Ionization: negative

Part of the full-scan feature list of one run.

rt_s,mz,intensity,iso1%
360,1022.140,6.0e1,-
361,576.025,1.4e2,-
362,529.025,7.3e1,-
362,492.098,1.4e3,22
364,592.180,5.9e1,-
370,621.269,5.9e1,-
372,591.169,3.1e2,34
372,551.174,1.1e2,-
372,789.261,7.6e1,43
376,591.164,2.4e2,-
376,519.314,9.0e1,-
380,519.319,6.4e1,-
383,640.110,6.0e1,-
401,506.117,7.3e1,-
407,444.136,1.5e2,23
415,444.127,7.7e1,-
479,562.099,7.3e1,-
480,563.106,5.9e1,-
538,530.087,3.3e2,27
590,531.280,1.5e2,31
590,485.278,1.2e2,-
591,485.273,1.1e2,36
593,249.187,8.4e1,-
594,115.920,6.6e1,-
604,675.362,2.1e2,35
604,721.365,1.2e2,-
605,485.275,6.0e1,41
606,675.354,1.9e2,39
619,531.280,5.9e1,-
681,265.151,7.9e1,19
681,265.149,8.5e1,18
686,265.151,8.5e1,-
712,265.150,6.1e1,18
754,311.171,6.6e1,-
769,311.171,6.0e1,-
775,485.281,5.8e1,-
776,485.289,5.6e1,-
787,485.288,6.6e1,-
805,485.281,5.6e1,-
807,485.285,5.6e1,-
810,485.292,5.9e1,41
828,100.933,7.2e1,-
840,100.935,8.0e1,-
867,134.898,5.9e1,-
882,681.304,5.8e1,38
904,823.480,5.8e1,-
906,967.561,9.3e1,-
907,759.472,1.8e2,48
907,527.285,6.3e1,-
909,761.489,9.0e1,-
909,144.925,5.8e1,-
911,807.492,8.3e1,53
914,200.860,8.1e1,-
916,116.925,4.0e2,-
916,216.857,6.0e1,-
918,216.854,6.3e1,-
919,591.261,6.6e1,49
920,759.478,1.3e2,59
920,759.467,1.5e2,-
921,591.268,6.5e1,-
926,216.854,6.3e1,-
932,405.270,1.2e2,-
935,117.927,9.4e1,-
942,199.853,1.1e2,-
947,960.604,9.2e1,38
949,355.159,5.6e1,-
951,959.599,1.4e2,-
953,787.499,6.1e1,73
953,112.986,5.8e1,-
954,405.271,1.0e2,-
957,467.318,1.4e2,30
961,134.896,9.2e1,-
965,787.508,7.8e1,-
966,200.858,1.3e2,-
968,199.853,1.0e2,-
977,683.508,2.5e2,48
978,200.858,1.4e2,-
981,605.277,2.7e2,45
981,637.271,7.9e1,-
982,572.433,3.0e2,-
984,573.441,1.1e2,22
986,496.319,5.9e1,-
987,423.326,5.5e1,37
987,495.313,1.8e2,-
989,573.433,6.1e1,-
990,200.861,1.2e2,-
992,523.351,5.7e1,-
993,405.268,9.4e1,-
993,572.431,8.1e1,-
995,451.320,9.5e2,37
1001,200.858,1.2e2,-
1007,915.623,5.8e1,-
1012,200.861,1.1e2,-
1014,136.893,5.8e1,-
1015,437.343,4.0e2,38
1019,791.493,2.4e3,47
1019,680.407,1.6e2,-
1019,719.438,5.2e2,45
1019,679.411,4.3e2,38
1019,685.383,2.4e2,38
